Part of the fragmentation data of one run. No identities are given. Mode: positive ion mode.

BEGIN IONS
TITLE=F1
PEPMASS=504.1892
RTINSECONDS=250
504.1852 999
495.2567 195
362.0298 146
175.1337 98
242.1215 98
272.0166 98
280.0202 98
403.0956 98
441.1537 98
443.0478 98
44.0510 49
180.1837 49
185.0569 49
188.0571 49
204.0258 49
217.1043 49
275.1244 49
301.0294 49
305.1544 49
312.9391 49
314.9636 49
318.0439 49
END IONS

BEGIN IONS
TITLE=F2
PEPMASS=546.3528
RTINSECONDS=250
504.2009 999
129.1015 709
86.0979 425
260.2037 425
328.0437 425
373.2961 425
486.0456 425
486.1602 425
242.2024 283
287.1508 283
504.6870 283
505.1891 283
105.0425 142
153.1404 142
157.0186 142
201.7857 142
214.9643 142
238.2642 142
243.1723 142
265.8860 142
286.2774 142
287.2984 142
END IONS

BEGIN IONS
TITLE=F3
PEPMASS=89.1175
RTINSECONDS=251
43.0319 999
72.0825 323
42.0383 161
44.0547 161
45.0368 161
57.0474 161
58.8996 161
62.0103 161
63.0750 161
77.0230 161
89.1168 161
41.0492 138
49.9474 138
51.9384 138
53.9250 138
54.9119 138
55.0568 138
57.9051 138
60.0147 138
66.9948 138
68.0503 138
69.9719 138
END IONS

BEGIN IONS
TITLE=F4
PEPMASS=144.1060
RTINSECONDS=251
84.0809 999
102.9701 418
144.1091 395
58.9794 316
74.0635 158
75.9475 158
81.0710 158
85.0969 158
102.0609 158
115.0563 158
41.0294 79
44.0519 79
56.9710 79
59.9678 79
64.9256 79
69.0136 79
70.0578 79
83.0570 79
98.1033 79
103.9321 79
117.0761 79
128.0515 79
END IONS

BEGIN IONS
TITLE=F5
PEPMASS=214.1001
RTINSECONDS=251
86.0980 999
82.9994 799
111.0074 799
168.0941 799
44.0492 400
97.0663 400
98.9795 400
112.9227 400
127.0278 400
154.9371 400
210.1599 400
43.0559 200
55.0557 200
56.9657 200
57.8976 200
60.0441 200
68.9868 200
77.0378 200
84.0668 200
95.0005 200
100.9875 200
107.9474 200
END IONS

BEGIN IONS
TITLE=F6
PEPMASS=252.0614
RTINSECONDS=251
98.9795 999
170.0512 993
56.9657 828
124.0455 690
140.0419 510
108.0190 269
122.0315 242
142.0582 172
152.0469 172
72.9609 137
128.9883 137
188.0650 137
190.0709 137
83.9792 103
84.9621 103
100.9932 103
71.9537 69
86.1007 69
88.0243 69
97.9962 69
111.0178 69
138.0253 69
END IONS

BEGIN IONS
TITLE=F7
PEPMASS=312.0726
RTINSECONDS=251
170.0549 999
198.9809 452
98.9795 251
124.0424 122
140.0436 122
188.0708 122
56.9657 91
182.9905 91
41.9555 61
72.9585 61
84.9634 61
111.0178 61
112.9272 61
133.0937 61
142.0548 61
196.9482 61
206.0807 61
217.0031 61
272.1699 61
54.9880 30
60.0005 30
81.9986 30
END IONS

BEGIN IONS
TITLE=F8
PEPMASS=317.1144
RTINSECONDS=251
186.0143 999
113.9915 906
158.0171 810
98.9781 424
147.0851 424
256.9769 424
170.0585 318
198.9868 318
245.0939 318
142.0213 212
204.0240 212
214.9584 212
71.0624 106
85.9951 106
97.9962 106
112.9227 106
117.9063 106
147.9915 106
149.0688 106
163.0220 106
171.8354 106
172.9148 106
END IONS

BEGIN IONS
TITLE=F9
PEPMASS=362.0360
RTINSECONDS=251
214.9625 999
270.9795 615
362.0410 558
256.9791 344
260.9709 344
274.9825 276
269.9671 207
302.1549 207
98.9795 138
154.9406 138
172.9517 138
208.0302 138
211.8236 138
231.0762 138
242.9447 138
290.0423 138
127.9990 69
132.0920 69
147.0834 69
153.0293 69
154.0306 69
170.0549 69
END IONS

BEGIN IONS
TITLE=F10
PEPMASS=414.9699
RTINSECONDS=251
256.9791 999
243.0499 174
98.9795 104
183.1483 104
185.1011 104
270.0618 104
312.0750 104
314.0891 104
327.0598 104
355.0662 104
86.0993 70
157.1121 70
169.1434 70
200.9742 70
214.9584 70
231.1766 70
274.9849 70
298.1812 70
337.0703 70
343.0698 70
357.1295 70
361.4449 70
END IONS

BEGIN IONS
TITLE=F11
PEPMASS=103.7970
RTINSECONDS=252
60.0832 999
58.0677 726
44.0519 336
45.0358 301
59.0755 77
43.0190 16
42.0347 11
END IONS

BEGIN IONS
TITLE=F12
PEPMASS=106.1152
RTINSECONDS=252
58.0666 999
60.0822 856
45.0340 137
104.1084 118
44.0510 78
59.0744 66
47.0391 29
43.0558 19
61.0874 19
62.0911 19
END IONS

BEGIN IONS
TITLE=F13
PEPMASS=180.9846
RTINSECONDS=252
98.9780 999
54.9859 59
71.9525 35
END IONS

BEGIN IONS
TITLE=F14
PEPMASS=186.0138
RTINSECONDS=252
98.9794 999
84.9984 106
54.9869 93
113.0063 53
114.0590 53
56.9667 43
71.9525 32
72.9609 32
96.0471 32
103.0115 32
116.9909 32
68.0526 21
84.0461 21
103.9751 21
123.0598 21
124.0110 21
126.0208 21
142.0514 21
56.0466 11
66.0046 11
82.9981 11
85.9885 11
END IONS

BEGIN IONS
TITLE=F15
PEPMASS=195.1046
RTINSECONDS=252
123.0037 999
82.0139 666
85.0139 666
86.0967 666
112.9899 666
45.0321 333
59.0291 333
59.9635 333
67.0569 333
70.9558 333
93.0477 333
94.9950 333
100.0210 333
122.0609 333
140.8663 333
149.0945 333
150.9329 333
132.8814 285
133.0224 285
134.0732 285
135.0660 285
136.0281 285
END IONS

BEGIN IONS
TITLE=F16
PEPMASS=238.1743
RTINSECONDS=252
70.0660 999
86.0980 999
114.9508 400
126.0571 400
132.1017 400
176.1303 400
56.9667 200
59.0528 200
62.9021 200
74.9344 200
83.0147 200
98.9780 200
109.0160 200
116.0746 200
120.8498 200
128.0403 200
136.9311 200
142.9490 200
146.9402 200
152.9319 200
164.0698 200
178.0397 200
END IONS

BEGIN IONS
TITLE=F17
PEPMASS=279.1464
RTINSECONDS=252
149.0259 999
57.0697 255
98.9780 226
201.0579 143
110.9792 61
136.0805 52
114.0545 31
86.0993 21
116.0776 21
121.0368 21
159.0061 21
171.0073 21
41.0627 10
45.9210 10
65.0411 10
70.0707 10
74.9368 10
119.0551 10
134.9631 10
147.0424 10
150.1070 10
173.0571 10
END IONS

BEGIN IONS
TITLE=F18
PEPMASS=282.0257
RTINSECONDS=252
98.9794 999
149.0276 264
240.9968 229
176.1359 106
67.0627 71
170.0493 71
177.0099 71
184.9806 71
198.9808 71
199.9772 71
259.0129 71
54.9973 35
57.0675 35
58.9621 35
90.0999 35
105.0872 35
110.9703 35
119.0612 35
120.0939 35
122.8728 35
131.1086 35
174.9610 35
END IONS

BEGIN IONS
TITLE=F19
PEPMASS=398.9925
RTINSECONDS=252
286.0376 999
256.9768 343
304.0510 206
358.0622 206
98.9794 137
256.0292 137
268.0217 137
309.7777 137
312.1394 137
328.0516 137
339.0831 137
341.1436 137
357.1187 137
141.1050 69
154.9353 69
156.9588 69
170.0255 69
172.9388 69
178.9936 69
184.9538 69
205.0047 69
208.0362 69
END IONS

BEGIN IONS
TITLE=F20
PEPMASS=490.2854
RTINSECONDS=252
399.1245 999
155.0910 666
254.1640 666
286.0399 666
325.2019 666
359.1666 666
417.1494 666
133.0905 333
167.8955 333
169.1032 333
239.0612 333
256.9633 333
262.8722 333
281.1575 333
297.1967 333
313.9172 333
328.0516 333
331.1158 333
336.1883 333
344.9047 333
355.7947 333
358.9855 333
END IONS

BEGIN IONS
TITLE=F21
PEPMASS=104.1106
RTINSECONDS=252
60.0832 999
58.0677 779
44.0519 329
45.0368 283
104.1113 89
59.0766 66
43.0190 16
42.0347 12
END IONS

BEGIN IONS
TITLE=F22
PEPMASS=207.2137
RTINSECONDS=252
104.1098 999
60.0832 375
58.0666 304
59.0744 45
44.0501 40
45.0340 35
END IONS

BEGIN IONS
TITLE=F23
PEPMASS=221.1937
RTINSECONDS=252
104.1098 999
60.0822 52
END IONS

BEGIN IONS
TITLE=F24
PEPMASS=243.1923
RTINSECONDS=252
104.1098 999
60.0811 37
END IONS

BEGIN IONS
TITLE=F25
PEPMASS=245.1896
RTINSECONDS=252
104.1098 999
60.0822 43
105.1146 18
67.9807 13
102.9701 11
58.0656 10
END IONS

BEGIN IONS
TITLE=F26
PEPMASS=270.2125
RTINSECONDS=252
104.1098 999
60.0832 14
END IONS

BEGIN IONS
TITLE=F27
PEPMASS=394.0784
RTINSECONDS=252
104.1098 999
312.0724 230
329.1292 158
236.0827 141
204.0360 81
205.0470 61
252.0600 61
330.0912 61
86.0967 40
170.0493 40
198.9848 40
214.0959 40
309.0509 40
377.1321 40
146.0880 20
148.0137 20
149.0105 20
161.0631 20
171.0551 20
176.0706 20
178.0547 20
183.0342 20
END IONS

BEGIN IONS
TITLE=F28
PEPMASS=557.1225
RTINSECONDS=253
557.1199 999
104.1084 230
399.1189 230
403.1214 230
426.1530 230
444.0397 230
510.1705 230
128.0133 115
139.0276 115
168.9113 115
219.8402 115
232.0513 115
245.9218 115
256.9678 115
258.7144 115
266.0375 115
266.2117 115
272.7080 115
280.8842 115
285.7714 115
312.0724 115
314.9639 115
END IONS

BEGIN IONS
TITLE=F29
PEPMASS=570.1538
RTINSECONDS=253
439.2375 999
457.2588 999
488.1769 999
504.6685 999
515.3131 999
539.2534 999
557.1199 999
139.9006 500
154.0881 500
158.8715 500
161.0809 500
167.1516 500
176.0464 500
246.2238 500
269.8447 500
289.7718 500
315.1335 500
316.7047 500
321.9005 500
324.1611 500
332.9648 500
413.1035 500
END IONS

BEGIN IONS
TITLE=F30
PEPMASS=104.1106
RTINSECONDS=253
60.0833 999
58.0677 811
44.0520 359
45.0378 292
104.1113 96
59.0755 61
43.0208 16
42.0365 12
END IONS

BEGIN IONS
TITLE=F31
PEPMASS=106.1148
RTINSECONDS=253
58.0667 999
60.0822 931
104.1099 165
44.0510 148
45.0594 67
59.0755 56
47.0392 28
46.0383 22
61.0842 22
43.0190 13
62.0889 13
106.1141 13
END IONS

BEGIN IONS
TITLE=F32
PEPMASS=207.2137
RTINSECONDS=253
104.1099 999
60.0833 80
END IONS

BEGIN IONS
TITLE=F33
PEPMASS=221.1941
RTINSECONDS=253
104.1113 999
60.0822 37
END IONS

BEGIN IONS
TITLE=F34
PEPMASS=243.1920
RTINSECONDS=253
104.1113 999
60.0822 35
END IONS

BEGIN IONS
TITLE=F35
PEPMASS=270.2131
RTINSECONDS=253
104.1099 999
105.1146 23
170.0494 16
60.0833 11
END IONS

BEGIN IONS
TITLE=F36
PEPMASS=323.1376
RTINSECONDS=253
104.1099 999
240.9969 305
86.0994 126
98.9781 126
323.1399 126
162.0671 94
87.0985 63
132.1082 63
170.0586 63
171.0717 63
56.9678 31
111.0148 31
112.0225 31
161.0329 31
166.9754 31
172.0086 31
174.0551 31
176.0017 31
177.0044 31
192.0913 31
204.0301 31
210.0560 31
END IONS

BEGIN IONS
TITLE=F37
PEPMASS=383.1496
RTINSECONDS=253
323.1449 999
301.1542 929
270.0642 702
383.1495 465
86.0981 262
132.1034 262
170.0549 262
240.9926 197
341.1438 197
57.0835 131
69.0720 131
187.0469 131
251.9999 131
288.0688 131
319.1782 131
98.9781 66
112.9511 66
120.0832 66
124.9456 66
156.0798 66
176.0558 66
178.0398 66
END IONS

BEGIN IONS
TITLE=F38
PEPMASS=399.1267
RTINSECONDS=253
399.1276 999
286.0377 702
313.1410 434
268.0264 148
342.0555 148
270.0596 111
86.1020 74
132.1001 74
208.0322 74
251.9999 74
256.0923 74
256.9589 74
301.1566 74
304.0487 74
304.1516 74
312.1421 74
322.1453 74
323.1449 74
383.1577 74
394.3046 74
55.9246 37
83.0519 37
END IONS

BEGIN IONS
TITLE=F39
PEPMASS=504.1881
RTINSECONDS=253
504.1922 999
286.0377 66
399.1332 33
403.1103 33
430.1313 33
49.9087 16
104.1085 16
125.1546 16
157.0910 16
224.0886 16
253.0764 16
258.0595 16
282.0633 16
289.8055 16
291.9747 16
298.0964 16
311.0505 16
313.1012 16
342.0555 16
345.9915 16
353.3973 16
354.0924 16
END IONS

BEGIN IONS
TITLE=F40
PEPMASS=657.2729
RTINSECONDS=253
657.2789 999
504.1922 675
340.8116 165
504.6909 165
526.2012 165
591.7525 165
592.2415 165
637.2818 165
104.1113 83
168.8950 83
220.2281 83
262.8860 83
278.7287 83
288.8182 83
355.0928 83
412.0247 83
441.1012 83
452.0420 83
457.0006 83
469.7790 83
480.9875 83
487.2119 83
END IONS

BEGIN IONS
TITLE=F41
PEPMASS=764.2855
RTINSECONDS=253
657.2789 999
764.2859 749
140.0702 500
176.0689 500
91.8586 250
144.0635 250
210.0520 250
220.8688 250
390.3019 250
415.2602 250
522.2338 250
612.5954 250
615.7265 250
623.5135 250
637.2783 250
639.2808 250
642.1052 250
656.7746 250
698.7757 250
713.6846 250
733.2955 250
734.2625 250
END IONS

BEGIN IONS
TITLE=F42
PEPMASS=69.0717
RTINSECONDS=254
41.0411 999
46.8466 333
41.9455 285
48.0284 285
53.9105 285
54.5511 285
55.3335 285
55.6748 285
56.3458 285
56.6712 285
57.6807 285
58.9989 285
59.6961 285
60.4007 285
60.7825 285
61.6666 285
63.3555 285
65.0128 285
65.1488 285
66.3465 285
67.4707 285
END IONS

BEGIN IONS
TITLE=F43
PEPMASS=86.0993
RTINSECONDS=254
56.0508 999
44.0510 919
57.0580 496
42.0356 443
41.0393 385
70.0660 145
43.0420 48
71.0754 39
58.0667 36
69.0697 19
86.0981 17
40.0194 10
53.0145 10
67.0547 10
END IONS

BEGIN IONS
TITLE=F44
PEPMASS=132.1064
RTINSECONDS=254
44.0510 999
69.0720 675
86.0994 660
41.0402 550
57.0580 138
56.0508 77
58.0656 41
43.0559 31
45.0340 29
42.0338 15
55.0547 11
END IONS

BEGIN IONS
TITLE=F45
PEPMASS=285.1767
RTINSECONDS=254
86.0981 999
69.0709 678
57.0580 233
44.0501 130
56.0498 93
154.0777 53
58.0656 45
170.0568 42
41.0384 33
239.1678 33
124.0659 25
152.0642 25
153.0658 25
55.0557 17
59.0485 17
67.0581 17
73.0630 17
110.0839 17
161.0471 17
165.0542 17
179.0633 17
181.1133 17
END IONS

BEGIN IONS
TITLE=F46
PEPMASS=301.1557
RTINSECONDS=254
170.0531 999
153.0258 183
56.9646 175
86.0981 166
140.0403 135
188.0632 130
124.0471 107
179.0614 101
83.9779 60
72.9610 57
301.1566 50
152.0400 42
111.0133 41
108.0132 40
142.0582 37
132.1050 24
171.0368 24
284.1323 23
283.1453 22
84.9621 21
98.9767 19
256.0249 19
END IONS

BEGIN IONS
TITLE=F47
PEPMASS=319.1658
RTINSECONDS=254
170.0549 999
188.0651 171
301.1566 166
86.0968 137
153.0241 137
217.0446 137
221.0255 137
56.9668 110
124.0440 110
98.9767 82
140.0436 82
171.0387 82
179.0595 82
201.0679 82
72.9646 55
83.9779 55
84.9647 55
125.0383 55
132.1082 55
142.0213 55
144.0382 55
152.0452 55
END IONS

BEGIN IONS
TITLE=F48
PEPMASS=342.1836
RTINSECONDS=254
170.0549 999
301.1542 577
153.0258 169
188.0670 127
56.9657 85
284.1276 65
140.0420 63
319.1707 50
283.1429 40
83.9766 29
124.0455 29
72.9610 28
255.1464 27
86.0968 21
142.0582 20
108.0132 18
152.0452 17
171.0387 14
111.0148 13
84.9621 11
187.0835 11
240.9969 10
END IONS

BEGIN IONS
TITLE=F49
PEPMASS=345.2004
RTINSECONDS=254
214.1001 999
170.0531 932
301.1591 509
285.1708 481
86.0955 209
267.1666 206
188.0632 164
168.0923 143
319.1707 133
284.1276 103
153.0797 93
239.1721 87
82.9994 74
154.0725 74
100.0267 59
140.0420 59
171.0387 59
173.0738 59
197.0705 59
232.1136 59
268.1392 59
303.1941 59
END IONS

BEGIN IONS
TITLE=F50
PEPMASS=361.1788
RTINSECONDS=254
170.0549 999
301.1566 785
98.9781 709
230.0797 614
320.1280 307
153.0258 152
188.0670 141
319.1631 86
284.1276 77
56.9668 77
283.1477 62
140.0420 57
285.1756 53
72.9610 36
213.0506 36
329.1371 36
83.9766 29
116.0065 29
214.1001 29
238.1192 29
86.0981 21
111.0148 21
END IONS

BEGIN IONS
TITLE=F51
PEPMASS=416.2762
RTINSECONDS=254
285.1779 999
301.1591 79
303.1843 69
170.0531 63
267.1666 59
86.0994 49
230.0840 46
98.9753 45
239.1678 34
171.0993 27
268.1484 27
320.1355 27
153.0293 20
154.0742 20
321.1346 20
329.1345 20
172.0861 13
182.0943 13
188.0689 13
222.1426 13
228.1036 13
257.1797 13
END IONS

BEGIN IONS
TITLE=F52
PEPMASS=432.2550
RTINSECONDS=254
301.1566 999
319.1631 153
170.0531 153
285.1779 145
86.0981 57
132.1050 57
283.1429 46
337.1168 46
188.0651 34
284.1276 34
303.1916 34
118.0880 23
133.1100 23
153.0276 23
252.0624 23
267.1574 23
300.2403 23
312.0725 23
346.1301 23
69.0732 11
83.9818 11
111.0119 11
END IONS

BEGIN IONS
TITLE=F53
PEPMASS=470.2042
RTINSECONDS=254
470.2056 999
301.1542 50
357.1163 19
319.1707 17
413.6609 14
339.1040 10
170.0531 7
256.0249 7
375.1154 7
384.0881 7
404.6524 7
413.1294 7
433.6565 7
END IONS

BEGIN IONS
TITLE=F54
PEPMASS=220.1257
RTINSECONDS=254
90.0586 999
124.0800 668
98.0269 584
72.0467 550
70.0296 380
43.0199 312
85.0671 267
95.0512 203
67.0547 182
57.0708 164
142.0901 147
59.0518 133
113.0647 103
69.0744 86
103.0800 86
96.0844 75
74.0272 65
73.0306 60
116.0383 56
86.1007 51
45.0378 45
83.0507 45
END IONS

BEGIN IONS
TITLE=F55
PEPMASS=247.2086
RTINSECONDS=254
104.1085 999
90.0559 88
72.0455 82
98.0282 41
95.0512 33
124.0816 33
60.0811 25
67.0547 25
184.1064 25
57.0708 16
70.0296 16
73.0318 16
85.0684 16
103.0758 16
105.1060 16
113.0572 16
170.0550 16
END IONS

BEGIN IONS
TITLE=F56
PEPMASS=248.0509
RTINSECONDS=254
104.1085 999
105.1118 391
86.0981 322
69.0720 193
57.0676 129
98.9823 129
111.0089 129
141.9912 129
162.0653 129
170.0531 129
44.0464 64
64.0386 64
66.9672 64
83.0033 64
97.0691 64
99.9649 64
112.0910 64
113.9586 64
115.9808 64
120.0879 64
124.0706 64
131.0009 64
END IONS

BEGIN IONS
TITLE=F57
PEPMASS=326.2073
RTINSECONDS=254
285.1852 999
154.0777 711
267.1644 698
239.1700 418
86.0994 307
221.1593 245
268.1485 245
127.1118 184
165.0561 184
207.1272 184
222.1406 184
224.0381 184
69.0767 123
171.1049 123
178.0305 123
211.1411 123
224.1539 123
225.0153 123
237.1573 123
249.1569 123
257.1798 123
303.1770 123
END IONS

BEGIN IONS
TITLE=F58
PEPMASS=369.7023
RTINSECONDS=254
329.0556 999
214.9668 418
244.0237 418
87.1012 279
125.0635 279
140.0769 279
224.0381 279
285.1757 279
304.1517 279
320.1356 279
43.0162 139
67.9785 139
78.0117 139
111.0385 139
154.0812 139
181.0963 139
198.9810 139
205.9356 139
222.1385 139
239.0027 139
239.1722 139
267.1759 139
END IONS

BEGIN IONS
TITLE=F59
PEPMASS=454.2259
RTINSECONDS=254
454.2289 999
323.1425 143
257.0829 72
122.1651 36
154.0900 36
203.1458 36
266.0904 36
299.3230 36
312.8527 36
321.0994 36
322.1201 36
341.1594 36
352.9854 36
368.1447 36
380.1926 36
393.1363 36
394.1568 36
397.6690 36
398.1905 36
57.0251 31
62.0734 31
342.8592 31
END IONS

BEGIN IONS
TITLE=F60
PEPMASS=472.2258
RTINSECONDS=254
454.2229 999
140.0753 347
412.1474 260
132.1066 173
341.1490 173
454.7292 173
53.9621 87
150.9106 87
174.8700 87
236.9258 87
253.2978 87
276.1001 87
291.3483 87
309.0413 87
312.1471 87
323.3320 87
332.8035 87
340.0597 87
359.1589 87
398.1484 87
435.4612 87
453.2440 87
END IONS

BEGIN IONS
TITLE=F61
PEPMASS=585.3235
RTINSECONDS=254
454.2289 999
472.2436 113
141.0800 57
298.0067 57
544.2454 57
179.7824 28
191.9141 28
258.0505 28
301.0250 28
341.0842 28
342.6849 28
359.1483 28
412.1246 28
413.1409 28
452.8013 28
456.4211 28
466.2281 28
470.6964 28
471.7093 28
472.7323 28
525.1058 28
555.7081 28
END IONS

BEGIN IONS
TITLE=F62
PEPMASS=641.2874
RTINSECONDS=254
641.2866 999
620.7830 791
454.2289 454
581.2123 363
575.7500 272
621.2908 272
176.0726 182
200.8787 182
472.2436 182
615.2908 182
620.2754 182
181.1209 91
195.1949 91
199.1039 91
205.9900 91
207.9938 91
210.8839 91
221.1739 91
228.9556 91
274.1443 91
276.3033 91
284.7866 91
END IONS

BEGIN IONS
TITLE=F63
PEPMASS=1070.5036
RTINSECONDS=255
1070.5029 999
140.0719 129
366.0418 129
607.2783 129
179.8013 65
198.0840 65
225.9628 65
264.9454 65
306.7159 65
369.2376 65
378.3862 65
382.0692 65
382.7178 65
412.9724 65
491.8419 65
496.2934 65
510.3741 65
524.2914 65
534.0773 65
556.5201 65
559.6309 65
671.1802 65
END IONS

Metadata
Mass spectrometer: ABI Sciex 6600 TripleTOF
Preparation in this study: Cells extracted with acetonitrile:methanol:water 2:2:1 with labeled internal standards, homogenized, sonicated, dried, reconstituted in 50% acetonitrile; HILIC (BEH Amide) UPLC with TripleTOF 6600 IDA, positive mode.
Study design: Untargeted metabolomics of MCF-7 breast cancer cells comparing control cells with YEATS4 knockdown cells. The study tests how this histone crotonylation reader affects fatty acid metabolism. Pooled QC samples were also run.
Run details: run type: pooled QC; chromatography: Reversed phase; ACQUITY UPLC BEH Amide (100 x 2.1mm,1.7um); sample source: MCF-7 cell; treatment: quality control
Data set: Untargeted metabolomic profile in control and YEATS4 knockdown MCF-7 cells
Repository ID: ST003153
